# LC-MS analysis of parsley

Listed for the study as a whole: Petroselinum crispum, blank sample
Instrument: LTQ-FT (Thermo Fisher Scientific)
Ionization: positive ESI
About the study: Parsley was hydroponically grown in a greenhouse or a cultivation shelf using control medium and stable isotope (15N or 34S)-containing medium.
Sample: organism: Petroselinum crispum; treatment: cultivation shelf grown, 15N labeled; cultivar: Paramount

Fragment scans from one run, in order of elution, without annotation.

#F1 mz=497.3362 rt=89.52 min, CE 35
dominant (>60%)	479.4211
major (25-60%)	185.0404

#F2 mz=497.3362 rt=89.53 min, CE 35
dominant (>60%)	479.4201
major (25-60%)	185.0304 / 480.4743

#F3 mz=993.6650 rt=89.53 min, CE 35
dominant (>60%)	497.4134
major (25-60%)	479.4018
minor (5-25%)	480.4900 / 498.5461 / 511.4923 / 601.4155

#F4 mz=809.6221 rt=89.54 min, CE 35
dominant (>60%)	497.4588
minor (5-25%)	313.3071 / 419.3875 / 498.4901
trace (<5%)	420.4086

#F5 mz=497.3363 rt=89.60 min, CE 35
dominant (>60%)	479.4547
major (25-60%)	185.0447 / 480.4791

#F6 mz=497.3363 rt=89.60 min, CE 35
dominant (>60%)	480.3882
major (25-60%)	185.0279 / 481.4231
minor (5-25%)	186.1000

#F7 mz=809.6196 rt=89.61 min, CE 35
dominant (>60%)	497.4402
minor (5-25%)	313.3778 / 419.3406

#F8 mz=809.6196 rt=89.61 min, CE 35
dominant (>60%)	497.4305
major (25-60%)	498.5543
minor (5-25%)	313.3067 / 419.3482

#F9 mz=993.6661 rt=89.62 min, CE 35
dominant (>60%)	497.4493 / 498.4529
major (25-60%)	479.4648 / 480.4754
minor (5-25%)	499.5229 / 512.5834 / 601.3822 / 602.3847
trace (<5%)	511.4601

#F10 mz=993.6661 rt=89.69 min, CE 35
dominant (>60%)	497.4199
major (25-60%)	479.5557
minor (5-25%)	511.4636 / 601.2959
trace (<5%)	478.7947

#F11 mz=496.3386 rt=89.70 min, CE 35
dominant (>60%)	478.5583
major (25-60%)	184.0238
minor (5-25%)	477.8377

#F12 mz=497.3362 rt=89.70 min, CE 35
dominant (>60%)	480.4454
major (25-60%)	185.0768 / 481.5314
minor (5-25%)	186.1085

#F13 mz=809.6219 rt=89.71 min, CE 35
dominant (>60%)	497.4365
minor (5-25%)	419.4118
trace (<5%)	791.6512

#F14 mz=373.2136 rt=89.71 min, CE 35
dominant (>60%)	185.0237
minor (5-25%)	142.9859 / 184.1062 / 354.3785 / 355.4272

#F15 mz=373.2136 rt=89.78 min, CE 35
dominant (>60%)	184.9919
minor (5-25%)	143.0040

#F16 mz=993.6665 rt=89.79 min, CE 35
dominant (>60%)	497.5057
major (25-60%)	479.4022
minor (5-25%)	601.5032
trace (<5%)	511.5371

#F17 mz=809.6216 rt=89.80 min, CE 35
dominant (>60%)	497.4269
minor (5-25%)	313.3496 / 419.3377

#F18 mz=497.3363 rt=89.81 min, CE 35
dominant (>60%)	480.4305 / 481.5267
major (25-60%)	185.0008
minor (5-25%)	186.0683
trace (<5%)	187.0696

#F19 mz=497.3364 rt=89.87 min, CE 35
dominant (>60%)	479.4449
major (25-60%)	185.0199

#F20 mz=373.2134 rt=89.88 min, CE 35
dominant (>60%)	185.0038
minor (5-25%)	142.9451

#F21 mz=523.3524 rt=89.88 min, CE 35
dominant (>60%)	185.0479 / 505.4503

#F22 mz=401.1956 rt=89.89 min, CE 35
dominant (>60%)	169.0212
major (25-60%)	122.9926
minor (5-25%)	141.0558 / 151.0324 / 153.0339 / 157.0061 / 167.0641 / 171.0617 / 174.9929 / 185.0632 / 211.0602 / 212.9961 / 215.1317 / 229.1938 / 243.1600 / 283.1512 / 301.1937 / 313.2598 / 317.2630 / 331.2575 / 339.3011 / 382.4535 / 383.2433
trace (<5%)	183.1039 / 197.0727 / 199.1949 / 271.2888 / 303.1586

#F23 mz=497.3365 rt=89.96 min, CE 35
dominant (>60%)	479.4221
major (25-60%)	185.0216

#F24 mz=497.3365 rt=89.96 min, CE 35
dominant (>60%)	479.4586
major (25-60%)	185.0358 / 480.5290

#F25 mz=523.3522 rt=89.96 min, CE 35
dominant (>60%)	185.0030 / 505.4042

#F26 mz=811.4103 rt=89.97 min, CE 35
dominant (>60%)	793.4365
minor (5-25%)	497.5002 / 498.4685 / 499.4749 / 645.4958 / 662.6086 / 663.3696 / 717.5822 / 792.5225
trace (<5%)	483.5264 / 681.2822 / 735.5807

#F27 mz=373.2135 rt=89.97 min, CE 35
dominant (>60%)	185.0116
minor (5-25%)	142.9381 / 186.0152

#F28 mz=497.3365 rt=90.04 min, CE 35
dominant (>60%)	479.4520
major (25-60%)	185.0873
minor (5-25%)	478.6902

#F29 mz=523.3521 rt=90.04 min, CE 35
dominant (>60%)	185.0252 / 505.4291

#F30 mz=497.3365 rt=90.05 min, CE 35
dominant (>60%)	479.4674 / 480.5539
major (25-60%)	185.0468

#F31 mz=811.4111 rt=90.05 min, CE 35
dominant (>60%)	793.5280
minor (5-25%)	497.4995 / 498.4567 / 645.5089 / 663.4241 / 717.5664 / 792.5779
trace (<5%)	735.5556 / 775.5242

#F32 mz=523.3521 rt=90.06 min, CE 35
dominant (>60%)	185.0316 / 505.4570
minor (5-25%)	506.4478
trace (<5%)	186.1028

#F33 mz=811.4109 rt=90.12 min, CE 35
dominant (>60%)	793.4751
major (25-60%)	792.7949
minor (5-25%)	497.4727 / 498.4893 / 645.4122 / 663.4168 / 717.4698
trace (<5%)	483.4020 / 681.1324 / 735.6110 / 775.4255

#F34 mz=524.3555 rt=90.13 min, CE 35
dominant (>60%)	185.0483
major (25-60%)	505.4709 / 506.5187
minor (5-25%)	186.0313

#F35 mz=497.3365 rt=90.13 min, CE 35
dominant (>60%)	479.4857
major (25-60%)	185.0232 / 480.5346

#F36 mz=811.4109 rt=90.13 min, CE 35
dominant (>60%)	793.4116
major (25-60%)	794.4341
minor (5-25%)	645.5203 / 663.2771 / 664.3680 / 717.4767 / 735.5504

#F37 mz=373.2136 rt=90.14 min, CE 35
dominant (>60%)	185.0026
minor (5-25%)	142.9957 / 186.1053

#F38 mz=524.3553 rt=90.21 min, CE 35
dominant (>60%)	185.0484
major (25-60%)	505.4706
minor (5-25%)	186.1269 / 506.4615

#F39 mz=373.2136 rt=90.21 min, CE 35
dominant (>60%)	184.9755
minor (5-25%)	142.9158 / 355.2991

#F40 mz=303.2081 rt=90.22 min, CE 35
dominant (>60%)	203.0795 / 205.1044
major (25-60%)	165.0734 / 187.0560 / 191.0530 / 204.0923 / 219.1276 / 273.2440 / 285.3214
minor (5-25%)	145.1045 / 149.1198 / 150.1592 / 161.1176 / 163.1346 / 173.1452 / 175.1468 / 179.1663 / 189.0997 / 193.0551 / 201.1762 / 215.1414 / 216.9939 / 231.2677 / 233.2076 / 243.2639 / 261.2661 / 275.3425 / 284.2712

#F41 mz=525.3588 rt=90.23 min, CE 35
dominant (>60%)	185.0481 / 506.4720
major (25-60%)	186.1147 / 507.4781
minor (5-25%)	187.1394 / 505.8239

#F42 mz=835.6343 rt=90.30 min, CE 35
dominant (>60%)	497.4434
minor (5-25%)	419.3598

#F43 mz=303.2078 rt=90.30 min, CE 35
dominant (>60%)	203.0407 / 205.0627
major (25-60%)	165.0235 / 191.1375 / 204.0952 / 219.1237 / 273.3049
minor (5-25%)	133.1441 / 135.0033 / 145.1454 / 148.9755 / 150.0365 / 151.0377 / 161.0332 / 163.1721 / 172.9729 / 175.1256 / 179.1501 / 187.2360 / 188.9641 / 201.0444 / 217.0653 / 231.1779 / 233.2188 / 243.2796 / 261.1619 / 284.3028 / 285.2237

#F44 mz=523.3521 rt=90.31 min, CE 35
dominant (>60%)	185.0258 / 506.4544
major (25-60%)	507.4667
minor (5-25%)	186.0726 / 187.0334

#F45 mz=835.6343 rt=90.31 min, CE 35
dominant (>60%)	497.4789
minor (5-25%)	419.3957 / 498.5348

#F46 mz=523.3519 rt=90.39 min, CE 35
dominant (>60%)	185.0015
major (25-60%)	505.5714
minor (5-25%)	504.9571

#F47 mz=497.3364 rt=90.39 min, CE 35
dominant (>60%)	479.4416
major (25-60%)	185.1534

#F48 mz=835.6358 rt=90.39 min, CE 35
dominant (>60%)	497.4422
minor (5-25%)	419.3766

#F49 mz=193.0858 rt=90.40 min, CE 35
dominant (>60%)	164.9796
major (25-60%)	135.0072 / 163.0248
minor (5-25%)	106.9115

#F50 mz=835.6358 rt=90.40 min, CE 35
dominant (>60%)	497.5000
minor (5-25%)	419.4032 / 498.4786

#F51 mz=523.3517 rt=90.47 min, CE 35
dominant (>60%)	185.0208 / 505.4305
